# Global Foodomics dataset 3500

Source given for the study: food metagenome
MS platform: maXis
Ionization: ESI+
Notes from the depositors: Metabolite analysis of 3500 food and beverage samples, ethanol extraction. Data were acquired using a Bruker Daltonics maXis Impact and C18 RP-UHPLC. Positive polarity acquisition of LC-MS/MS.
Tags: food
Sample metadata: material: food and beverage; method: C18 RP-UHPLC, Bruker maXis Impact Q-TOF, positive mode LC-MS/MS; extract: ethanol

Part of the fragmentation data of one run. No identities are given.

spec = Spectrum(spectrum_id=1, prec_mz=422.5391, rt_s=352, mass=np.array([413.9855,393.9677,167.0247,149.0125,131.0012,112.9908,100.9920,98.9752]), relInt=np.array([7.6,10.5,12.5,53.3,100.0,26.4,5.9,10.9]))

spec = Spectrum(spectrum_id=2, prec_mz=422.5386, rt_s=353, mass=np.array([393.9700,363.1761,279.0057,274.9358,167.0229,149.0115,132.0065,131.0009,112.9912,100.9917,98.9751,85.0641]), relInt=np.array([7.1,5.1,5.8,5.8,12.2,49.4,11.3,100.0,8.7,8.9,6.5,5.9]))

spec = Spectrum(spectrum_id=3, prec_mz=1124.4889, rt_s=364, mass=np.array([1124.4816,1106.4790,962.4340,800.3875,764.3630,638.3278,620.3174,603.3147,602.3067,585.2989,584.3018,566.2850,556.2947,555.2918,554.2872,537.2808,536.2782,476.2744,458.2744,350.1414,337.2669,336.2639,335.2595,294.0790,220.0387,206.1036,170.0786,152.0711]), relInt=np.array([11.6,3.9,7.7,5.1,5.6,6.4,6.2,5.5,15.9,13.4,20.8,5.0,5.5,37.8,100.0,5.1,12.5,13.5,3.9,6.9,4.2,10.3,43.8,4.8,4.8,4.9,3.9,8.9]))

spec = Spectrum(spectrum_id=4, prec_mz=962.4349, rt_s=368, mass=np.array([962.4316,927.4215,926.4203,800.3832,782.3749,764.3601,638.3259,603.2976,602.3122,585.3028,584.3002,566.2880,556.2897,555.2922,554.2879,537.2853,536.2796,512.1956,476.2742,458.2643,336.2583,335.2605,226.9520,220.0379,188.0888,170.0823,152.0711,122.0594]), relInt=np.array([12.8,4.7,3.1,5.7,6.1,6.5,3.5,3.4,22.3,6.1,19.9,3.6,7.8,29.3,100.0,4.0,12.7,2.7,6.5,3.5,14.7,38.1,3.8,7.6,5.4,8.1,12.9,3.5]))

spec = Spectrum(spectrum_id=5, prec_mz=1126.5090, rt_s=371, mass=np.array([1126.4976,964.4454,802.3950,791.2474,790.2422,784.3780,772.2326,766.3743,640.3446,622.3358,604.3245,587.3160,586.3140,558.3068,557.2992,556.3030,478.2895,466.1263,448.1234,430.1083,338.2773,337.2745,304.0783,286.0658,268.0577,250.0519,221.0422,220.0363]), relInt=np.array([11.2,8.1,7.6,3.0,3.8,7.6,3.5,3.6,4.3,5.0,7.5,3.3,10.2,4.2,7.8,28.0,3.3,3.7,3.4,4.6,16.5,100.0,6.7,2.9,9.5,6.1,2.8,31.4]))

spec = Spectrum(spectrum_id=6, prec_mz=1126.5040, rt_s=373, mass=np.array([1126.4990,965.4510,964.4598,802.3978,790.2361,784.3870,766.3779,605.3266,604.3318,586.3168,557.3088,556.3025,479.3013,478.2953,466.1212,448.1238,430.1133,339.2841,338.2790,337.2749,337.2236,304.0772,286.0687,268.0570,250.0496,221.0414,220.0370,152.0704]), relInt=np.array([9.1,3.2,4.8,3.6,4.3,6.3,3.1,2.7,7.5,12.0,8.8,30.0,2.9,7.2,2.6,3.6,2.7,4.7,20.6,100.0,2.3,2.5,3.2,5.3,12.1,4.1,33.5,6.4]))

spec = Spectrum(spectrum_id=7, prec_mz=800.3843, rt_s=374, mass=np.array([800.3817,782.3782,764.3672,620.3212,602.3053,585.3062,584.2974,566.2872,556.3017,555.2919,554.2897,537.2827,536.2797,476.2732,350.1434,337.2649,336.2618,335.2579,294.0758,220.0363,206.0996,188.0927,170.0822,152.0700,140.0701,134.0594,122.0596,106.0662]), relInt=np.array([6.6,4.5,4.2,2.4,11.0,4.9,14.6,5.3,3.2,32.3,83.2,7.0,23.7,5.4,5.7,4.0,19.6,100.0,6.5,12.1,3.5,7.8,5.5,20.1,9.6,3.1,5.1,2.3]))

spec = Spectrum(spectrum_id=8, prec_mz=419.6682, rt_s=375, mass=np.array([415.0433,393.9694,210.9683,188.0908,151.0065,149.0124,131.0024,112.9910]), relInt=np.array([17.0,11.9,13.1,10.7,10.1,74.9,100.0,21.1]))

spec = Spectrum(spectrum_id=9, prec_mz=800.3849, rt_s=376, mass=np.array([800.3732,705.9691,675.3827,602.3101,585.3016,584.2883,556.3229,555.2908,554.2863,537.2849,536.2759,365.1022,350.1525,337.2721,336.2629,335.2580,294.0721,220.0360,188.0912,184.0773,170.0845,158.9653,153.0741,152.0706,151.0093,141.0752,140.0706]), relInt=np.array([5.6,7.0,4.5,6.0,7.8,9.7,4.2,19.9,69.2,5.0,27.9,4.2,8.8,5.7,20.3,100.0,7.7,11.0,8.8,4.7,6.3,4.7,4.0,4.1,4.0,4.2,14.9]))

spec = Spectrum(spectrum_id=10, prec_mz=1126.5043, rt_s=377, mass=np.array([1126.5021,1108.4960,1090.4811,965.4503,964.4501,928.4312,802.4010,785.3882,784.3873,766.3786,640.3458,622.3350,605.3274,604.3254,587.3166,586.3138,558.3091,557.3068,556.3042,539.2994,538.2930,478.2943,338.2776,337.2734,220.0370,188.0905,170.0821,152.0709]), relInt=np.array([20.3,5.1,3.1,3.3,6.2,3.6,8.3,3.4,6.1,7.6,9.1,6.9,7.0,22.3,10.1,25.8,6.1,32.3,100.0,3.4,12.0,14.2,10.0,37.3,5.4,4.3,3.8,13.5]))

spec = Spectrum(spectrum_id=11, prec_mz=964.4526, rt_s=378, mass=np.array([964.4503,928.4355,802.3909,784.3896,766.3896,628.1891,622.3434,604.3255,592.1569,586.3217,557.3058,556.3049,478.2907,448.1203,339.2785,338.2778,337.2749,337.2281,304.0800,286.0674,269.0594,268.0583,250.0484,226.9489,221.0394,220.0370,152.0714]), relInt=np.array([5.3,2.7,2.9,2.6,2.2,5.5,3.1,5.3,2.4,6.6,7.2,22.2,4.0,2.4,3.5,26.1,100.0,2.0,4.9,3.5,2.3,4.5,7.9,2.4,4.6,27.1,4.9]))

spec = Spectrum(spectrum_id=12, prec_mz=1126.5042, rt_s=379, mass=np.array([1126.5045,1108.4948,964.4504,928.4369,802.4014,784.3844,766.3765,640.3440,622.3342,605.3317,604.3234,587.3201,586.3161,568.3017,558.3106,557.3073,556.3037,539.2998,538.2935,479.2941,478.2931,338.2772,337.2749,220.0369,188.0909,170.0816,152.0713,140.0715]), relInt=np.array([11.5,4.1,5.3,3.4,6.6,4.6,6.9,5.7,5.5,4.7,15.3,7.9,26.8,3.3,6.5,34.1,100.0,3.4,12.3,3.3,13.4,12.1,43.3,3.9,5.0,4.9,12.7,3.5]))
